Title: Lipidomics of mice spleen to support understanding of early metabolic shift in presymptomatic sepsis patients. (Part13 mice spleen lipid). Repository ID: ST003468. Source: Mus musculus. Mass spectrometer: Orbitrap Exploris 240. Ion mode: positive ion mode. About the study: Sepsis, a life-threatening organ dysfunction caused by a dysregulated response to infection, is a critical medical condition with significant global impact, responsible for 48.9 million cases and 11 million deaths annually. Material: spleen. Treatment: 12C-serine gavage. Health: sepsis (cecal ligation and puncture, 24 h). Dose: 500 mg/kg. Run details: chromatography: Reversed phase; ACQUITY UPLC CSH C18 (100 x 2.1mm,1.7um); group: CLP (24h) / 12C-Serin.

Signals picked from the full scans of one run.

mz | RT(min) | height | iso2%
729.230 | 5.75 | 1.0e6 | -
834.293 | 5.75 | 7.8e5 | -
671.156 | 5.75 | 7.3e5 | -
818.239 | 5.75 | 7.3e5 | -
203.086 | 5.75 | 6.9e5 | -
822.147 | 5.76 | 1.3e6 | 57
670.157 | 5.76 | 1.0e6 | -
714.214 | 5.77 | 4.0e6 | 48
202.078 | 5.77 | 3.7e6 | -
878.251 | 5.77 | 1.4e6 | 77
728.230 | 5.77 | 1.0e6 | -
987.215 | 5.77 | 5.4e5 | -
892.264 | 5.77 | 4.8e5 | -
864.231 | 5.78 | 5.0e6 | 61
801.162 | 5.78 | 2.8e6 | 61
857.129 | 5.78 | 1.5e6 | 76
841.153 | 5.78 | 8.5e5 | 73
708.112 | 5.78 | 4.6e5 | -
730.231 | 5.78 | 4.4e5 | -
707.112 | 5.81 | 6.0e5 | -
669.156 | 5.82 | 1.4e6 | -
709.109 | 5.82 | 4.9e5 | -
700.197 | 5.83 | 6.1e5 | -
954.244 | 5.84 | 5.0e6 | 89
919.150 | 5.84 | 2.2e6 | 33
917.149 | 5.84 | 2.0e6 | -
910.219 | 5.84 | 1.5e6 | -
850.252 | 5.84 | 8.8e5 | 70
939.211 | 5.84 | 8.3e5 | -
938.211 | 5.84 | 6.5e5 | -
927.208 | 5.84 | 4.5e5 | -
933.127 | 5.85 | 3.3e6 | 74
918.146 | 5.85 | 2.3e6 | -
788.269 | 5.85 | 2.3e6 | 62
877.160 | 5.85 | 2.0e6 | 57
689.560 | 5.86 | 1.7e6 | -
810.528 | 5.87 | 1.1e6 | -
525.380 | 5.87 | 5.5e5 | -
820.282 | 5.88 | 6.4e5 | -
631.172 | 5.88 | 6.1e5 | -
225.043 | 5.88 | 5.8e5 | -
300.145 | 5.88 | 5.2e5 | -
653.229 | 5.88 | 4.8e5 | -
445.120 | 5.89 | 5.1e6 | 22
355.070 | 5.89 | 3.0e6 | 18
668.263 | 5.89 | 1.9e6 | -
640.232 | 5.89 | 7.7e5 | -
429.089 | 5.89 | 6.6e5 | 28
647.144 | 5.90 | 2.2e6 | 47
832.294 | 5.90 | 1.1e6 | -
519.139 | 5.90 | 1.1e6 | 29
833.297 | 5.90 | 1.1e6 | 37
878.574 | 5.90 | 6.9e5 | -
741.195 | 5.91 | 8.8e5 | -
819.282 | 5.91 | 6.6e5 | -
517.902 | 5.94 | 6.5e5 | -
760.512 | 5.96 | 1.2e6 | 17
767.135 | 5.97 | 1.4e6 | 51
926.251 | 5.97 | 1.2e6 | 67
804.226 | 5.98 | 3.2e6 | 60
783.110 | 5.98 | 3.0e6 | 66
818.242 | 5.98 | 2.7e6 | 62
745.154 | 5.98 | 2.1e6 | -
746.154 | 5.98 | 1.7e6 | 42
778.536 | 5.99 | 5.1e5 | -
670.242 | 6.00 | 6.3e6 | 44
577.126 | 6.00 | 1.6e6 | 36
698.274 | 6.00 | 1.4e6 | 52
788.197 | 6.00 | 4.7e5 | -
1000.268 | 6.02 | 6.9e5 | -
972.164 | 6.03 | 1.9e6 | 85
1000.195 | 6.03 | 8.5e5 | 78
1001.269 | 6.03 | 7.2e5 | 59
1029.227 | 6.06 | 1.1e6 | 50
1028.226 | 6.06 | 9.4e5 | -
723.143 | 6.08 | 2.8e6 | 47
856.585 | 6.08 | 1.5e6 | -
730.245 | 6.08 | 1.4e6 | 40
579.104 | 6.08 | 8.5e5 | -
580.106 | 6.08 | 6.4e5 | -
790.529 | 6.08 | 4.8e5 | -
671.155 | 6.08 | 4.6e5 | -
788.522 | 6.09 | 3.8e6 | -
744.260 | 6.09 | 1.9e6 | -
563.075 | 6.10 | 1.2e6 | -
865.268 | 6.13 | 3.8e6 | -
203.081 | 6.14 | 4.3e6 | -
227.022 | 6.14 | 2.8e6 | -
859.248 | 6.14 | 2.8e6 | -
300.062 | 6.14 | 2.5e6 | -
415.037 | 6.14 | 2.3e6 | -
212.688 | 6.14 | 1.7e6 | -
852.388 | 6.15 | 5.7e6 | -
225.043 | 6.15 | 4.9e6 | -
213.065 | 6.15 | 3.3e6 | -
903.259 | 6.15 | 3.2e6 | -
901.261 | 6.15 | 2.6e6 | -
212.810 | 6.15 | 2.4e6 | -
269.978 | 6.15 | 1.6e6 | -
877.261 | 6.16 | 6.6e6 | -
223.064 | 6.16 | 3.6e6 | -
835.230 | 6.16 | 3.5e6 | -
836.230 | 6.16 | 3.4e6 | -
281.051 | 6.16 | 2.9e6 | -
463.131 | 6.16 | 2.3e6 | -
297.082 | 6.16 | 2.3e6 | -
876.264 | 6.16 | 2.3e6 | -
503.108 | 6.16 | 1.9e6 | -
212.937 | 6.16 | 1.8e6 | -
852.110 | 6.17 | 6.0e6 | -
212.566 | 6.17 | 5.4e6 | -
308.026 | 6.17 | 4.5e6 | -
864.266 | 6.17 | 4.2e6 | -
430.089 | 6.17 | 3.7e6 | -
212.816 | 6.17 | 3.6e6 | -
852.418 | 6.17 | 3.6e6 | -
212.559 | 6.17 | 2.4e6 | -
389.112 | 6.17 | 1.8e6 | -
429.089 | 6.19 | 5.7e6 | -
341.018 | 6.19 | 3.0e6 | -
301.058 | 6.19 | 2.4e6 | -
248.059 | 6.19 | 2.4e6 | -
213.315 | 6.19 | 2.3e6 | -
344.976 | 6.19 | 1.8e6 | -
832.584 | 6.20 | 1.7e6 | -
850.083 | 6.21 | 3.5e6 | -
852.080 | 6.21 | 2.0e6 | -
867.264 | 6.21 | 1.7e6 | -
762.180 | 6.25 | 6.7e5 | -
609.189 | 6.27 | 2.7e6 | -
610.190 | 6.27 | 1.9e6 | 24
718.538 | 6.27 | 1.2e6 | -
842.590 | 6.27 | 7.2e5 | -
556.174 | 6.27 | 4.8e5 | -
376.295 | 6.27 | 4.5e5 | -
519.139 | 6.28 | 4.0e6 | 38
582.473 | 6.28 | 2.0e6 | -
654.248 | 6.28 | 1.2e6 | -
728.140 | 6.28 | 4.8e5 | -
728.231 | 6.29 | 3.2e6 | -
751.582 | 6.29 | 1.5e6 | -
758.560 | 6.29 | 1.5e6 | -
716.229 | 6.29 | 1.2e6 | 37
566.073 | 6.29 | 9.5e5 | -
1043.278 | 6.29 | 7.0e5 | -
707.169 | 6.30 | 3.4e6 | 46
655.195 | 6.30 | 1.2e6 | 63
769.140 | 6.30 | 9.8e5 | -
563.074 | 6.32 | 4.7e6 | 32
579.106 | 6.32 | 4.2e6 | 42
758.276 | 6.32 | 2.6e6 | 41
475.003 | 6.32 | 1.8e6 | 27
727.234 | 6.32 | 1.3e6 | -
770.141 | 6.32 | 8.5e5 | -
771.139 | 6.32 | 7.5e5 | -
769.280 | 6.32 | 5.2e5 | -
729.122 | 6.33 | 1.7e6 | -
388.394 | 6.33 | 1.2e6 | -
637.184 | 6.33 | 6.8e5 | -
667.177 | 6.33 | 5.5e5 | -
684.204 | 6.33 | 4.9e5 | -
804.551 | 6.34 | 1.1e6 | -
731.121 | 6.34 | 1.1e6 | -
728.537 | 6.34 | 5.2e5 | -
820.173 | 6.35 | 6.6e6 | 37
801.161 | 6.35 | 2.5e6 | 59
940.228 | 6.35 | 2.0e6 | -
841.153 | 6.35 | 1.7e6 | 73
681.472 | 6.35 | 1.4e6 | -
730.124 | 6.35 | 1.3e6 | -
877.162 | 6.35 | 6.9e5 | -
863.215 | 6.35 | 6.0e5 | -
862.215 | 6.35 | 5.1e5 | -
739.525 | 6.35 | 4.9e5 | -
864.228 | 6.36 | 4.9e6 | 69
968.260 | 6.36 | 3.0e6 | 80
740.548 | 6.36 | 1.3e6 | -
926.252 | 6.36 | 5.5e5 | 91
596.222 | 6.36 | 4.5e5 | -
726.531 | 6.37 | 2.9e6 | -
768.553 | 6.37 | 1.9e6 | 24
954.242 | 6.37 | 1.1e6 | 52
628.192 | 6.37 | 1.0e6 | -
933.126 | 6.37 | 6.7e5 | -
957.242 | 6.37 | 6.1e5 | -
941.230 | 6.38 | 1.7e6 | 50
857.129 | 6.38 | 1.4e6 | -
858.130 | 6.38 | 1.3e6 | -
859.128 | 6.38 | 1.2e6 | -
730.208 | 6.39 | 9.5e5 | 57
986.216 | 6.40 | 3.2e6 | 74
714.507 | 6.40 | 6.4e5 | -
1042.279 | 6.40 | 5.4e5 | -
648.254 | 6.41 | 8.4e5 | 43
1014.249 | 6.41 | 8.1e5 | 74
911.218 | 6.41 | 6.4e5 | -
786.529 | 6.41 | 4.9e5 | -
450.431 | 6.42 | 1.1e6 | -
654.247 | 6.45 | 1.7e6 | 45
522.150 | 6.47 | 2.8e6 | 29
895.258 | 6.47 | 9.7e5 | -
879.241 | 6.47 | 7.1e5 | -
653.123 | 6.47 | 4.9e5 | -
892.257 | 6.48 | 2.6e6 | 68
788.232 | 6.48 | 1.4e6 | 58
743.174 | 6.48 | 7.9e5 | -
744.175 | 6.48 | 6.3e5 | -
850.167 | 6.48 | 4.8e5 | -
819.279 | 6.49 | 6.0e5 | -
856.586 | 6.49 | 5.5e5 | -
871.569 | 6.51 | 6.2e5 | -
446.121 | 6.51 | 6.1e5 | -
593.158 | 6.52 | 2.4e6 | -
594.158 | 6.52 | 1.6e6 | -
670.239 | 6.53 | 2.1e6 | 42
748.258 | 6.53 | 1.7e6 | -
735.242 | 6.53 | 1.5e6 | -
717.230 | 6.53 | 1.4e6 | -
523.097 | 6.53 | 9.3e5 | -
1062.215 | 6.53 | 5.5e5 | -
747.219 | 6.53 | 4.7e5 | -
1064.214 | 6.53 | 4.5e5 | -
227.451 | 6.53 | 4.5e5 | -
726.141 | 6.54 | 3.2e6 | -
770.141 | 6.54 | 1.5e6 | 34
727.235 | 6.54 | 1.5e6 | -
740.559 | 6.54 | 7.7e5 | -
418.995 | 6.54 | 7.0e5 | -
489.055 | 6.54 | 5.6e5 | -
775.549 | 6.54 | 5.5e5 | -
793.580 | 6.54 | 4.5e5 | -
475.003 | 6.55 | 3.9e6 | 41
203.086 | 6.55 | 1.6e6 | -
758.276 | 6.56 | 5.2e6 | 46
655.195 | 6.56 | 4.2e6 | 39
612.164 | 6.56 | 2.6e6 | 32
684.203 | 6.56 | 1.8e6 | -
718.228 | 6.56 | 1.1e6 | -
524.098 | 6.56 | 6.9e5 | -
736.242 | 6.56 | 5.4e5 | -
744.304 | 6.56 | 4.5e5 | -
769.140 | 6.57 | 2.0e6 | -
716.229 | 6.57 | 1.9e6 | -
791.121 | 6.57 | 8.8e5 | 54
639.164 | 6.57 | 6.1e5 | -
221.084 | 6.57 | 5.1e5 | -
1048.180 | 6.57 | 4.9e5 | -
746.221 | 6.59 | 8.0e5 | -
971.259 | 6.61 | 1.3e6 | -
792.577 | 6.61 | 1.1e6 | -
764.521 | 6.62 | 5.6e6 | 17
570.548 | 6.62 | 4.1e6 | 9
968.259 | 6.62 | 2.7e6 | -
742.561 | 6.62 | 2.7e6 | -
738.507 | 6.62 | 1.6e6 | -
892.301 | 6.62 | 7.8e5 | -
775.549 | 6.62 | 5.5e5 | -
816.591 | 6.63 | 3.5e6 | 23
794.570 | 6.63 | 3.0e6 | 17
798.527 | 6.63 | 1.2e6 | -
812.545 | 6.63 | 8.7e5 | 92
371.241 | 6.63 | 5.8e5 | -
741.560 | 6.63 | 4.8e5 | -
882.601 | 6.64 | 4.2e6 | 15
730.538 | 6.64 | 3.0e6 | -
706.539 | 6.64 | 9.7e5 | -
790.537 | 6.65 | 4.7e6 | 11
369.352 | 6.65 | 3.9e6 | -
746.513 | 6.65 | 5.5e5 | -
786.529 | 6.65 | 5.4e5 | -
716.559 | 6.67 | 1.3e6 | -
780.554 | 6.67 | 9.8e5 | -
972.165 | 6.67 | 7.7e5 | -
973.163 | 6.67 | 7.6e5 | 52
659.491 | 6.67 | 6.9e5 | -
893.302 | 6.67 | 6.8e5 | -
766.575 | 6.68 | 6.4e6 | 12
371.265 | 6.68 | 2.9e6 | -
762.507 | 6.68 | 2.6e6 | -
858.601 | 6.68 | 1.6e6 | -
714.506 | 6.68 | 8.8e5 | -
718.537 | 6.68 | 6.0e5 | -
824.543 | 6.68 | 5.1e5 | -
986.216 | 6.70 | 2.0e6 | 81
904.591 | 6.70 | 1.4e6 | 22
1000.268 | 6.71 | 3.4e6 | 93
628.194 | 6.71 | 2.1e6 | 38
924.270 | 6.71 | 1.0e6 | -
926.267 | 6.71 | 8.7e5 | -
730.031 | 6.71 | 8.7e5 | -
894.301 | 6.71 | 6.9e5 | -
762.179 | 6.71 | 5.3e5 | -
781.558 | 6.71 | 4.7e5 | -
722.548 | 6.72 | 2.0e6 | -
909.313 | 6.72 | 4.6e5 | -
696.498 | 6.73 | 7.4e5 | -
1074.334 | 6.73 | 6.1e5 | -
877.160 | 6.73 | 5.9e5 | 50
802.492 | 6.73 | 4.5e5 | -
1406.143 | 6.74 | 1.7e6 | 43
882.284 | 6.74 | 4.5e5 | -
928.592 | 6.76 | 1.7e6 | 17
787.527 | 6.76 | 9.1e5 | -
841.527 | 6.76 | 5.4e5 | -
801.162 | 6.77 | 1.7e6 | 56
741.528 | 6.77 | 1.6e6 | 13
892.257 | 6.77 | 1.6e6 | 91
842.154 | 6.77 | 7.7e5 | -
864.230 | 6.78 | 3.5e6 | -
865.231 | 6.78 | 3.2e6 | 38
520.225 | 6.78 | 2.6e6 | 27
893.192 | 6.78 | 1.1e6 | -
894.192 | 6.78 | 1.1e6 | 41
841.153 | 6.78 | 8.9e5 | -
857.129 | 6.78 | 8.3e5 | 66
879.242 | 6.79 | 9.1e5 | 53
580.192 | 6.79 | 5.5e5 | -
640.231 | 6.80 | 6.4e6 | 42
878.244 | 6.80 | 1.0e6 | -
844.526 | 6.80 | 8.4e5 | 24
828.551 | 6.81 | 3.3e6 | 26
643.230 | 6.81 | 1.1e6 | -
740.522 | 6.83 | 2.0e6 | -
933.126 | 6.86 | 1.3e6 | 92
972.256 | 6.86 | 9.5e5 | 21
918.148 | 6.86 | 8.6e5 | 55
917.146 | 6.86 | 8.4e5 | -
940.228 | 6.87 | 4.3e6 | 81
968.259 | 6.88 | 3.9e6 | 75
910.218 | 6.88 | 3.8e6 | -
954.244 | 6.88 | 2.0e6 | 82
772.528 | 6.88 | 1.7e6 | -
770.570 | 6.88 | 1.2e6 | 17
944.226 | 6.88 | 1.0e6 | 16
971.258 | 6.89 | 1.7e6 | -
728.520 | 6.89 | 1.1e6 | -
812.323 | 6.90 | 1.2e6 | 58
894.302 | 6.91 | 4.6e5 | -
1164.137 | 6.92 | 1.6e6 | -
1193.169 | 6.92 | 4.5e5 | 60
1220.199 | 6.94 | 5.1e5 | -
789.234 | 6.94 | 4.9e5 | -
760.201 | 6.97 | 3.9e6 | 58
1015.248 | 6.98 | 7.8e5 | -
788.233 | 6.98 | 7.3e5 | -
938.253 | 6.98 | 6.5e5 | -
812.544 | 6.98 | 5.9e5 | 18
1000.269 | 6.99 | 2.0e6 | 88
966.280 | 7.00 | 7.7e5 | -
875.181 | 7.00 | 7.0e5 | 65
986.216 | 7.01 | 4.1e6 | 86
1074.287 | 7.01 | 9.1e5 | 95
790.538 | 7.01 | 4.7e5 | -
1042.278 | 7.02 | 1.5e6 | 87
1014.248 | 7.02 | 8.7e5 | -
1016.247 | 7.02 | 6.8e5 | -
858.526 | 7.08 | 6.7e5 | 20
874.491 | 7.09 | 5.1e5 | -
792.591 | 7.10 | 5.9e6 | 13
729.590 | 7.10 | 1.3e6 | -
714.251 | 7.10 | 6.2e5 | 28
748.185 | 7.11 | 7.8e5 | -
820.170 | 7.11 | 6.7e5 | -
805.265 | 7.11 | 5.0e5 | 37
804.266 | 7.11 | 4.9e5 | -
858.600 | 7.12 | 4.3e6 | 16
1060.233 | 7.12 | 7.8e5 | 95
821.167 | 7.14 | 4.5e5 | -
790.300 | 7.15 | 6.8e5 | -
355.070 | 7.16 | 3.3e6 | 13
652.148 | 7.16 | 7.8e5 | -
816.509 | 7.16 | 7.7e5 | -
446.121 | 7.16 | 6.2e5 | -
751.213 | 7.16 | 5.2e5 | -
651.146 | 7.17 | 1.0e6 | -
285.009 | 7.17 | 5.5e5 | -
447.119 | 7.17 | 5.1e5 | -
800.322 | 7.19 | 6.3e6 | 57
786.311 | 7.19 | 6.1e6 | -
429.089 | 7.19 | 4.0e6 | 24
765.192 | 7.19 | 2.8e6 | 49
359.029 | 7.19 | 2.3e6 | 19
755.537 | 7.19 | 1.8e6 | -
299.062 | 7.19 | 1.7e6 | -
771.276 | 7.19 | 1.4e6 | -
758.277 | 7.19 | 1.4e6 | 61
818.280 | 7.19 | 1.2e6 | -
766.574 | 7.19 | 9.9e5 | -
731.243 | 7.19 | 7.0e5 | -
225.043 | 7.19 | 6.1e5 | -
867.231 | 7.19 | 4.9e5 | -
787.312 | 7.20 | 5.0e6 | 30
745.191 | 7.20 | 3.8e6 | -
746.189 | 7.20 | 3.2e6 | -
203.086 | 7.20 | 2.3e6 | -
785.284 | 7.20 | 1.4e6 | -
836.199 | 7.21 | 3.7e6 | 54
445.120 | 7.21 | 1.8e6 | -
816.264 | 7.21 | 1.5e6 | -
777.286 | 7.21 | 1.3e6 | -
